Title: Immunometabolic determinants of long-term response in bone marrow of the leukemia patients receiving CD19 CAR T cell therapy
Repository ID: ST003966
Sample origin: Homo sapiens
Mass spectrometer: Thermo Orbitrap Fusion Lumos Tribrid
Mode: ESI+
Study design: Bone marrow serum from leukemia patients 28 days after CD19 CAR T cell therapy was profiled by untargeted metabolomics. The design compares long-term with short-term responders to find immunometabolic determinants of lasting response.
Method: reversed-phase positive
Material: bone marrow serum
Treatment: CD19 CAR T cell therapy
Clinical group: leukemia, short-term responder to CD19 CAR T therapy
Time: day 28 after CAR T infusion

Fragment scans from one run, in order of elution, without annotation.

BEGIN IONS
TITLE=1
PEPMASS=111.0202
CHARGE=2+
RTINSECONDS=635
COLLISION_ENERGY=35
42.0337 362
58.9324 53
75.9351 188
79.4974 29
85.9432 33
88.5028 999
89.0045 42
93.9456 36
97.5081 265
100.0108 556
100.5125 37
102.9460 25
116.9615 926
134.9720 221
157.9879 102
END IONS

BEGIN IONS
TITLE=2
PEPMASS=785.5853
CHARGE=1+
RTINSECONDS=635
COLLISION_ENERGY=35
86.0961 133
87.0994 26
124.9995 93
184.0731 999
185.0766 186
186.0774 59
785.5882 46
END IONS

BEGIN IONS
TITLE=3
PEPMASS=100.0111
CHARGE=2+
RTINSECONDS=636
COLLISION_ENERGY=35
41.0384 48
43.0177 497
44.0129 70
44.0210 50
44.0493 188
53.0385 67
55.0540 999
56.0493 63
57.0445 74
57.0570 106
58.0285 97
58.0649 155
59.0309 125
63.9079 42
70.0648 61
72.0442 65
72.0805 495
75.0258 79
77.0414 147
79.0209 53
81.0696 62
82.0647 52
83.0853 120
85.0883 41
112.3485 42
124.7303 41
178.2874 603
183.8360 46
END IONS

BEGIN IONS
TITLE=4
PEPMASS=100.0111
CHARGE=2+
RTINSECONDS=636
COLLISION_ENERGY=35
42.0337 263
43.0177 811
44.0130 23
44.0493 63
55.0540 298
56.0492 39
57.0571 36
58.0284 24
58.0523 21
58.0649 43
59.0601 912
60.0441 999
61.0101 24
70.0649 24
72.0442 27
72.0805 142
77.0415 43
83.0853 33
178.2828 69
178.2928 108
END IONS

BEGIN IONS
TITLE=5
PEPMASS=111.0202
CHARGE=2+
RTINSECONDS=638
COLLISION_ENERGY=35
42.0337 344
58.9324 45
75.9351 175
79.4974 24
85.9432 28
88.5029 999
89.0045 33
93.9456 29
97.5081 242
100.0108 500
100.5125 28
102.9459 21
116.9616 805
134.9721 204
157.9881 86
END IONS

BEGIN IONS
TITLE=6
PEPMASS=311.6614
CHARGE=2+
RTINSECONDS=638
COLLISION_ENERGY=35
69.0696 193
81.0698 131
83.0853 117
93.0696 124
95.0852 258
97.0646 188
105.0696 131
107.0853 112
109.1008 237
123.0801 286
123.1165 118
135.1166 100
149.5734 130
149.5817 127
149.5917 186
149.6002 370
149.6105 600
149.6209 502
149.6305 286
149.6395 165
149.6582 119
178.2923 128
201.0459 254
219.0565 999
237.1101 115
240.0990 132
253.1416 109
315.0278 129
END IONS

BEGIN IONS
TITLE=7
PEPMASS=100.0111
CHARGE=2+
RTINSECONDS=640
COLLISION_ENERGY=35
41.0385 71
42.0337 91
43.0177 457
44.0129 67
44.0211 57
44.0493 170
53.0385 59
53.4936 46
55.0177 79
55.0540 999
56.0492 99
57.0446 56
57.0571 78
57.0697 50
58.0286 89
58.0649 144
59.0308 48
69.0333 46
70.0647 114
72.0442 95
72.0805 509
77.0415 101
82.0649 50
83.0853 105
121.9601 44
158.7944 46
178.2831 76
178.2917 81
END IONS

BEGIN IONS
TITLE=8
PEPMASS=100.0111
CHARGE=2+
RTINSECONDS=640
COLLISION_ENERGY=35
42.0337 250
43.0177 772
44.0211 28
44.0493 70
55.0540 397
56.0493 32
57.0571 35
58.0286 31
58.0649 57
59.0309 22
59.0601 917
60.0441 999
61.0102 21
70.0649 29
72.0443 33
72.0805 183
75.0258 21
77.0415 36
79.0207 23
83.0851 53
178.2895 22
END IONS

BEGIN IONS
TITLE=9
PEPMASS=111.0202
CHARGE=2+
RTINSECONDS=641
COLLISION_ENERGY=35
42.0337 332
58.9324 47
75.9351 183
79.4974 28
85.9433 29
88.5029 999
93.9456 28
97.5081 253
100.0108 541
102.9460 22
116.9616 865
134.9721 213
157.9880 96
END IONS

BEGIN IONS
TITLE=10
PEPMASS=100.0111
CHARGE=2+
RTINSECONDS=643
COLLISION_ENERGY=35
41.0385 54
42.0336 115
43.0177 313
44.0130 79
44.0210 61
44.0493 147
55.0177 58
55.0540 999
56.0492 74
57.0447 38
57.0571 56
57.0697 38
58.0286 73
58.0649 111
59.0309 93
61.0102 38
62.9894 38
70.0649 105
72.0441 55
72.0805 487
75.0259 76
77.0414 145
82.0649 44
83.0852 109
90.9020 36
96.8603 36
178.2849 50
178.2924 44
END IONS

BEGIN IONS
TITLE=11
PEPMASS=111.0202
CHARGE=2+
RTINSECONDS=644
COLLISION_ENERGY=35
42.0337 409
58.9324 57
75.9352 178
79.4975 35
85.9434 28
88.5030 934
91.0055 36
93.9457 47
97.5083 353
100.0110 913
100.5126 23
109.0162 25
115.9639 21
116.9617 999
117.9695 24
134.9723 494
157.9883 307
END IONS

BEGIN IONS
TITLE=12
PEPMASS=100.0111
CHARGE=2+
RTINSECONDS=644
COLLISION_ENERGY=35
41.0385 22
42.0337 208
43.0177 707
44.0129 22
44.0493 75
55.0540 389
56.0493 24
57.0571 30
58.0285 41
58.0650 32
59.0601 856
60.0441 999
70.0649 38
72.0805 168
77.0415 31
83.0855 27
178.2909 106
END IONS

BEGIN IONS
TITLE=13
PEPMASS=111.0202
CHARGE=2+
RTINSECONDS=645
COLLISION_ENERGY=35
42.0337 293
58.9324 34
75.9351 145
79.4974 29
85.9433 27
88.5029 999
89.0045 43
93.9456 28
97.5081 216
100.0108 457
100.5125 30
116.9616 782
134.9720 190
157.9880 83
178.2889 40
END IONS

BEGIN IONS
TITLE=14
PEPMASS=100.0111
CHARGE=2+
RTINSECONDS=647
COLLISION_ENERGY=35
42.0336 82
43.0176 344
44.0130 53
44.0211 48
44.0493 218
44.6306 35
55.0176 67
55.0540 999
56.0492 82
57.0571 74
58.0285 78
58.0650 73
58.9324 36
59.0309 43
65.8619 34
68.9944 43
70.0649 83
72.0442 79
72.0804 550
77.0413 107
79.0207 39
82.0648 62
83.0852 138
85.0884 38
87.6766 37
93.0363 35
117.5193 33
178.2887 71
END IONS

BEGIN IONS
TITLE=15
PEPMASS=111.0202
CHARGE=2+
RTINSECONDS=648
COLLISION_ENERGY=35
42.0337 425
43.0177 21
58.9324 50
75.9352 164
79.4975 32
85.9434 22
88.5029 913
91.0054 45
93.9457 45
97.5082 372
100.0109 999
100.5126 20
102.9461 20
109.0162 32
116.9617 949
117.9695 25
134.9723 481
157.9883 292
END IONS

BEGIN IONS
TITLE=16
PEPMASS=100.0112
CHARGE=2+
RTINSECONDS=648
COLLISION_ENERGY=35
42.0337 303
43.0177 701
44.0129 38
44.0493 96
55.0540 432
56.0492 30
57.0571 24
58.0287 25
58.0524 22
58.0649 47
59.0309 35
59.0601 999
60.0441 877
70.0648 41
72.0441 36
72.0805 159
77.0413 41
83.0852 31
178.2862 160
END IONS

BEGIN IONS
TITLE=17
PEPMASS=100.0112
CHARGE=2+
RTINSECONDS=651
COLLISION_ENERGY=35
41.0384 26
41.5940 28
42.0337 98
43.0177 256
44.0129 73
44.0210 70
44.0493 174
47.0896 31
53.0385 31
55.0540 999
56.0493 46
57.0571 59
58.0286 50
58.0649 111
61.0103 49
68.9944 38
69.6000 25
70.0648 91
72.0805 493
77.0413 86
82.0650 58
83.0851 103
85.0884 36
103.0519 26
122.9726 26
133.2990 26
146.3108 26
178.2863 215
END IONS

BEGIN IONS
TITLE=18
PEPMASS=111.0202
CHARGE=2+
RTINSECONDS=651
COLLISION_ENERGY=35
42.0337 319
58.9324 38
75.9351 140
79.4974 37
85.9432 22
88.5029 999
93.9456 25
97.5081 250
100.0108 535
102.9460 20
116.9615 790
134.9720 191
157.9880 94
178.2878 33
END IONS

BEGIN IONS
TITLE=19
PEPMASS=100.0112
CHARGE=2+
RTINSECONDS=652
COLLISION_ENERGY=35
42.0337 231
43.0177 702
44.0130 27
44.0211 32
44.0493 95
55.0540 483
56.0491 40
57.0571 31
58.0285 30
58.0649 39
59.0310 27
59.0601 999
60.0441 897
70.0648 40
72.0804 202
75.0258 22
77.0413 42
83.0851 50
178.2861 117
178.2963 20
END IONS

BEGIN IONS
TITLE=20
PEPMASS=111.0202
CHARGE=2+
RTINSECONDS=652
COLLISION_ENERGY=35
42.0337 326
58.9324 44
75.9351 178
79.4975 25
85.9432 28
88.5029 999
89.0045 42
93.9456 36
97.5081 219
100.0108 533
100.5125 32
102.9459 22
116.9616 833
134.9720 202
157.9880 99
END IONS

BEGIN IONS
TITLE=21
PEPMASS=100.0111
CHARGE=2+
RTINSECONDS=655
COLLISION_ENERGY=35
41.0384 62
42.0336 140
43.0177 406
44.0129 37
44.0211 50
44.0493 225
53.0384 37
55.0177 31
55.0540 999
56.0492 100
57.0446 42
57.0571 73
58.0285 48
58.0525 35
58.0649 152
70.0648 79
72.0440 40
72.0805 403
75.0257 50
77.0414 85
79.0207 33
82.0648 74
83.0852 95
85.0885 26
139.6039 26
160.7533 26
178.2858 180
178.2951 53
END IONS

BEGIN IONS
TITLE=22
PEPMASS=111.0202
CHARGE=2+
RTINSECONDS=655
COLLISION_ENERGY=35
42.0336 401
43.0176 24
58.9324 48
75.9350 187
79.4973 32
85.9432 28
88.5028 914
91.0053 44
93.9455 49
97.5081 367
100.0108 943
102.9459 26
115.9637 24
116.9615 999
117.9692 27
134.9720 476
152.9826 27
157.9879 311
END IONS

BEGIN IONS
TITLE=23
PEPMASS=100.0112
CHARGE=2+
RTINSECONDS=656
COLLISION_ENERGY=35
41.0385 21
42.0336 269
43.0176 650
44.0129 38
44.0210 23
44.0493 97
55.0540 408
56.0494 25
57.0570 38
58.0285 25
58.0648 45
59.0310 29
59.0601 999
60.0441 570
70.0648 40
72.0804 225
77.0413 38
83.0851 44
178.2888 173
END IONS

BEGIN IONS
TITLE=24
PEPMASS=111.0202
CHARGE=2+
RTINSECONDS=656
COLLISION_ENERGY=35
42.0337 332
58.9324 42
75.9351 164
79.4974 30
85.9432 27
88.5028 999
89.0045 38
91.0053 22
93.9455 29
97.5081 230
100.0108 521
100.5125 34
102.9459 20
116.9615 765
134.9720 186
157.9879 83
178.2905 25
END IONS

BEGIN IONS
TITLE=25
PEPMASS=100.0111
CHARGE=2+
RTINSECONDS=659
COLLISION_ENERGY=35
41.0385 40
42.0337 226
42.3321 23
43.0177 431
44.0130 50
44.0211 33
44.0493 228
53.0384 48
55.0540 999
56.0492 75
57.0445 51
57.0571 81
58.0285 68
58.0523 87
58.0649 120
61.0103 32
69.0333 28
70.0648 101
71.0730 23
72.0442 58
72.0805 474
74.0941 23
75.0259 31
77.0415 47
81.0696 29
82.0647 41
83.0852 73
178.2887 306
END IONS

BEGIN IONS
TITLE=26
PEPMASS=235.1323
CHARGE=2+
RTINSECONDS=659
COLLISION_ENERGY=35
58.0649 21
81.0696 22
86.0961 999
95.0853 21
107.0851 26
113.0593 21
119.0852 22
121.1007 22
123.0800 22
194.1170 78
235.1321 43
END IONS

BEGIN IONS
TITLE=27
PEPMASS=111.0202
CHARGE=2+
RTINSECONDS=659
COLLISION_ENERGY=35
42.0337 369
43.0177 29
58.9324 43
75.9351 179
79.4975 26
85.9432 31
88.5029 775
91.0054 39
93.9457 43
97.5082 356
100.0109 853
102.9460 26
109.0163 26
115.9639 24
116.9617 999
117.9696 35
134.9723 484
157.9883 300
END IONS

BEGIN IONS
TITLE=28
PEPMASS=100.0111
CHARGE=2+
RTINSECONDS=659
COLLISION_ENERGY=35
42.0337 218
43.0177 576
44.0493 83
55.0540 443
56.0493 24
57.0570 32
58.0285 27
58.0648 37
59.0309 21
59.0601 999
60.0441 568
70.0648 45
72.0805 244
83.0852 31
END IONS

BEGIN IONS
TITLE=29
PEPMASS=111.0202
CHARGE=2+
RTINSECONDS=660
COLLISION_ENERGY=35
42.0336 312
58.9323 49
75.9350 176
79.4973 28
85.9431 30
88.5028 999
89.0045 42
93.9456 30
97.5081 235
100.0108 491
100.5125 39
102.9459 22
116.9614 829
134.9720 201
157.9879 83
END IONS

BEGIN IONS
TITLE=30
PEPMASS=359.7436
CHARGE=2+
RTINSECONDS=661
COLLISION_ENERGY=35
69.0696 284
71.0852 504
81.0695 485
83.0853 313
85.1008 470
95.0852 999
97.0643 512
99.0438 359
109.0645 257
109.1008 609
111.0801 252
115.0751 273
121.1007 321
123.0801 395
123.1164 262
167.9822 429
169.0855 351
178.2842 254
208.9950 303
239.2375 222
240.1289 482
240.6283 351
241.0213 497
241.1288 236
242.0193 736
405.2134 285
406.2119 650
462.2381 255
END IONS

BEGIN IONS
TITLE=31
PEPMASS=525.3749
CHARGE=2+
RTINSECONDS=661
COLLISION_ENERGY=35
86.0963 79
87.0997 16
104.1068 490
105.1101 119
124.9996 31
149.5919 14
149.6012 28
149.6114 40
149.6216 34
149.6312 20
184.0732 693
185.0766 159
337.1667 20
342.3079 26
507.3633 121
525.3736 999
END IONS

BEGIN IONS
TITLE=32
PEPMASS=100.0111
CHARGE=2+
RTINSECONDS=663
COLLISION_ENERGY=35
41.0259 26
41.0384 39
42.0336 313
43.0177 266
43.0415 24
44.0129 58
44.0211 36
44.0493 250
53.0384 40
55.0540 999
56.0492 112
57.0445 45
57.0570 90
58.0285 52
58.0522 109
58.0649 131
59.0488 28
61.0103 28
70.0648 85
72.0441 46
72.0804 472
75.0257 27
77.0415 44
82.0649 45
83.0851 87
85.0882 29
178.2834 23
178.2906 32
END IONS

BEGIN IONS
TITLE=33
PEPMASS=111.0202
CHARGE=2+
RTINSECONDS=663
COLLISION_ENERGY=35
42.0337 408
58.9324 46
75.9351 178
79.4975 38
85.9433 25
88.5029 849
91.0055 39
93.9457 48
97.5082 341
100.0109 961
116.9617 999
117.9695 22
134.9722 479
152.9828 24
157.9882 281
END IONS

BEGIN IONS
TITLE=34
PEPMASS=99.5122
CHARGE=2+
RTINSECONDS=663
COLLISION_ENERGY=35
41.0384 25
42.0336 311
43.0176 583
44.0129 56
44.0493 99
55.0540 361
56.0492 42
57.0570 31
58.0285 26
58.0523 29
58.0648 41
59.0601 999
60.0441 485
70.0649 24
72.0804 185
83.0852 39
101.0705 49
178.2874 93
END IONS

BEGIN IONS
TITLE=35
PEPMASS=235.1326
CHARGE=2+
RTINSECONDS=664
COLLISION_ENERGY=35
57.0696 33
58.0649 29
81.0696 20
86.0961 999
95.0851 34
105.0693 20
107.0850 24
109.1007 26
113.0592 20
119.0852 20
123.0800 31
133.1008 30
147.1164 23
149.5941 27
149.6035 52
149.6138 73
149.6242 46
149.6335 27
159.1165 21
161.9671 23
166.0856 27
167.9823 34
170.9775 21
190.9981 40
193.9934 34
194.1169 82
235.1314 46
END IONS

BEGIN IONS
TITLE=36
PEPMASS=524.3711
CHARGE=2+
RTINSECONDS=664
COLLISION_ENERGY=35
81.0696 20
86.0961 92
95.0852 43
104.1066 658
109.1008 24
124.9994 32
184.0729 952
239.2366 35
313.2733 128
332.1754 21
341.3043 27
359.2435 88
359.7435 68
387.2034 20
388.2017 27
405.2139 45
406.2123 57
462.2382 20
479.2503 23
480.2489 22
506.3594 115
524.3701 999
END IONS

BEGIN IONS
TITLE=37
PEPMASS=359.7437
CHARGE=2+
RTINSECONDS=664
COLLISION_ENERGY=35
69.0697 370
71.0852 480
78.9695 302
81.0697 501
81.5285 324
83.0853 365
93.0695 318
95.0488 288
95.0853 755
97.0645 939
99.0439 342
101.0595 376
109.0643 305
115.0750 670
118.0688 291
119.0851 284
121.1009 360
123.0802 384
133.1010 287
137.0958 426
167.9823 380
169.0852 719
178.2874 999
297.1703 327
298.2010 368
406.2111 365
441.4178 288
599.3990 299
END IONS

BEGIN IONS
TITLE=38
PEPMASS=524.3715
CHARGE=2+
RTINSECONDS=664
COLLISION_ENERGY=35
81.0698 49
83.0854 36
86.0963 114
95.0854 96
104.1068 688
105.1102 37
109.1010 49
124.9996 44
184.0732 999
185.0766 54
239.2368 65
313.2736 261
314.2772 42
332.1754 56
350.1857 41
359.2438 55
359.7439 75
360.2437 37
380.2569 37
388.2018 58
405.2140 54
406.2124 151
407.2128 35
462.2390 43
480.2485 42
506.3595 95
524.3700 734
700.4662 37
END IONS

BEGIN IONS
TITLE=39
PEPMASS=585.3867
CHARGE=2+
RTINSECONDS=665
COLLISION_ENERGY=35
86.0960 113
89.0593 35
124.9994 44
133.0855 29
163.0149 63
175.9874 34
178.2867 77
184.0729 107
190.0030 27
292.1266 36
313.2735 51
337.1663 24
338.1644 94
361.1664 63
362.1647 405
363.1665 60
371.2273 69
372.2301 59
419.2550 62
420.2476 58
420.7488 26
476.3128 26
478.3285 999
479.3318 211
502.3285 184
503.3320 39
504.3430 23
526.3289 79
END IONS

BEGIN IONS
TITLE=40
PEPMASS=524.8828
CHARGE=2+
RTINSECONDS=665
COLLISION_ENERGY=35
81.0696 236
83.0852 141
85.1009 162
86.0961 153
95.0852 415
97.1009 132
104.1066 688
105.1100 170
109.1008 238
184.0730 999
185.0764 231
239.2366 301
313.2734 932
314.2768 483
332.1752 237
359.7436 161
360.2428 691
360.7440 279
380.7560 176
388.2014 238
389.2020 206
406.2125 515
407.2126 513
462.2385 131
463.2390 159
480.2491 192
481.2489 220
719.4807 152
END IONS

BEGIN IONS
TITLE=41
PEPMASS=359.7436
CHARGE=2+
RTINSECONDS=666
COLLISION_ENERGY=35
69.7214 82
73.1267 82
79.3587 95
83.6404 93
84.4895 88
86.9444 106
102.6130 87
115.8883 80
118.8704 84
166.1342 101
175.1709 99
176.0584 93
178.2857 999
178.2951 182
178.3231 93
182.5235 97
279.0796 83
342.9933 101
END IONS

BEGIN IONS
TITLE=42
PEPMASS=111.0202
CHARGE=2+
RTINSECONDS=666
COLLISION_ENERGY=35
42.0337 420
58.9324 59
75.9351 182
79.4975 33
85.9432 35
88.5029 816
91.0054 27
93.9457 51
97.5082 391
100.0109 999
100.5126 21
108.5172 22
109.0162 28
115.9637 25
116.9617 983
117.9693 21
134.9722 511
157.9882 310
178.2902 77
END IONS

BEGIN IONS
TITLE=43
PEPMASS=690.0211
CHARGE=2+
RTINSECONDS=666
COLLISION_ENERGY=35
95.0851 122
109.1007 96
184.0728 766
239.2364 209
313.2731 999
314.1646 68
314.2764 144
331.2833 200
332.1748 134
359.2432 669
359.7434 661
360.2425 350
379.7563 117
380.2568 140
387.2031 111
388.2014 194
405.2133 192
406.2121 322
407.2122 80
461.2393 98
462.2389 127
479.2499 159
480.2487 138
524.8821 100
700.4669 141
717.4796 124
718.4780 451
719.4781 155
END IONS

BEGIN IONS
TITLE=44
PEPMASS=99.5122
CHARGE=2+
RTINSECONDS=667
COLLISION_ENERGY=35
41.0384 33
42.0336 143
43.0176 333
44.0129 41
44.0210 38
44.0493 213
48.1853 25
53.0383 30
55.0540 999
56.0493 46
57.0445 33
57.0571 86
58.0285 46
58.0523 33
58.0649 95
70.0648 111
72.0441 50
72.0805 471
75.0259 45
77.0415 55
79.0210 35
82.0647 50
83.0852 84
85.0882 32
102.5333 27
163.3501 27
178.2836 35
178.2911 38
END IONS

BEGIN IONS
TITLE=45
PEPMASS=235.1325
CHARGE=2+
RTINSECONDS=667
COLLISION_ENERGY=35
67.0538 54
75.3032 44
84.5714 45
86.0961 999
119.9565 47
141.8223 40
144.6797 34
153.7061 37
162.9745 45
166.0846 43
166.2238 36
170.9775 62
174.6200 42
178.2828 116
178.2922 228
179.0936 43
194.1172 89
194.9795 52
235.1326 49
458.7904 39
END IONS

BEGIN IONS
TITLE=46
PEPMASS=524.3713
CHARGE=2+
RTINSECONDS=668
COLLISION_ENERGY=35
86.0963 114
104.1068 781
105.1102 208
124.9996 35
178.2839 111
178.2939 67
184.0732 999
185.0766 236
313.2722 21
342.3078 24
465.2805 24
507.3630 173
END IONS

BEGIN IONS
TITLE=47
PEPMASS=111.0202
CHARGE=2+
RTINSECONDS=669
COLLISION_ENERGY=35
42.0337 404
43.0177 22
58.9324 39
75.9351 159
79.4975 31
85.9433 29
88.5030 938
91.0056 45
93.9457 51
97.5082 340
100.0110 999
109.0162 21
115.9639 23
116.9617 998
117.9696 26
134.9723 498
152.9829 26
157.9883 303
END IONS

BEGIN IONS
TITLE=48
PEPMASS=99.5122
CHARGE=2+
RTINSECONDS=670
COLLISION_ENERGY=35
41.0385 51
42.0336 148
43.0176 206
44.0129 22
44.0493 249
50.7252 22
55.0177 25
55.0540 999
56.0492 52
57.0570 70
57.0696 32
58.0285 47
58.0523 25
58.0649 98
61.0102 35
70.0648 100
71.0728 23
72.0442 41
72.0805 550
75.0259 27
77.0414 76
82.0647 32
83.0852 102
85.0882 28
85.0910 21
113.2491 21
158.5420 24
178.2899 52
END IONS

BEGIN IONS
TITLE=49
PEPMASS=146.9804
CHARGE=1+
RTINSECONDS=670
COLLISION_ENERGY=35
64.9270 999
91.0539 45
105.9534 92
119.0851 40
123.9640 178
146.9799 27
END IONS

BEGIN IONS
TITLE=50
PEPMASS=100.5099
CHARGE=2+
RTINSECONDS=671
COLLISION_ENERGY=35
42.0336 198
43.0177 443
44.0130 21
44.0493 69
55.0540 394
56.0493 21
57.0570 40
58.0648 38
59.0310 22
59.0601 999
60.0441 428
70.0648 32
72.0805 169
83.0852 52
178.2882 23
END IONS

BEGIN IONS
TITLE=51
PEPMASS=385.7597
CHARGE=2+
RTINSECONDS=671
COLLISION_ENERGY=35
81.0695 374
83.0852 404
93.0695 215
95.0851 596
97.0643 265
107.0851 199
109.1007 412
121.1007 384
123.0800 302
135.1164 311
149.1318 180
149.5962 210
149.6058 378
149.6159 457
149.6261 291
175.9873 200
190.0027 266
247.2414 312
265.2518 519
270.1017 210
288.1125 202
339.2885 417
340.1797 821
344.1387 371
358.1905 446
413.2190 238
414.2170 999
415.2176 236
END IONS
